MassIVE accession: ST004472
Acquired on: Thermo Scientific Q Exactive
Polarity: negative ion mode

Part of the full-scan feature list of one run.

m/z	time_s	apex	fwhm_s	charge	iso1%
96.999	1076	4.6e4	4	-	-
145.042	1078	8.6e4	8	-	-
173.031	1078	4.0e4	6	-	-
96.939	1079	5.8e4	9	-	-
187.128	1082	4.8e4	10	-	-
145.154	1085	7.9e4	10	-	-
141.070	1085	7.5e4	10	-	-
155.063	1085	5.2e4	10	-	-
279.997	1086	4.5e4	119	-	-
76.970	1088	1.8e5	22	-	-
155.064	1088	4.1e4	6	-	-
145.043	1089	6.3e4	6	-	-
140.964	1090	7.2e4	9	-	-
154.940	1090	5.4e4	9	-	-
295.920	1090	4.2e4	53	-	-
96.939	1090	6.8e4	6	-	-
97.000	1092	7.2e4	4	-	-
247.990	1094	2.3e5	73	-	-
315.927	1095	6.7e4	45	-	-
173.957	1096	5.3e4	6	-	-
96.939	1097	6.9e4	7	-	-
97.000	1097	8.2e4	11	-	-
141.070	1097	6.4e4	9	-	-
145.154	1097	5.4e4	16	-	-
155.063	1097	5.2e4	14	-	-
391.908	1099	4.9e4	37	1	26
214.131	1101	4.4e4	11	-	-
96.939	1103	5.3e4	5	-	-
96.960	1104	4.3e4	9	-	-
173.957	1105	4.6e4	10	-	-
145.042	1106	5.0e4	17	-	-
96.939	1106	8.8e4	13	-	-
140.963	1106	6.2e4	13	-	-
154.940	1106	5.3e4	14	-	-
76.970	1108	1.6e5	10	-	-
141.070	1110	5.4e4	7	-	-
97.000	1112	8.8e4	12	-	-
141.070	1112	5.1e4	3	-	-
173.957	1113	4.3e4	3	-	-
141.069	1117	4.3e4	4	-	-
173.957	1117	4.3e4	5	-	-
97.000	1118	8.6e4	5	-	-
96.939	1118	8.1e4	3	-	-
96.939	1120	9.4e4	3	-	-
96.960	1123	4.2e4	18	-	-
77.015	1124	4.0e4	15	-	-
157.006	1126	5.7e4	27	-	-
173.957	1126	4.1e4	8	-	-
97.000	1127	1.0e5	11	-	-
155.063	1127	5.2e4	17	-	-
96.960	1134	4.4e4	8	-	-
96.960	1139	4.9e4	3	-	-
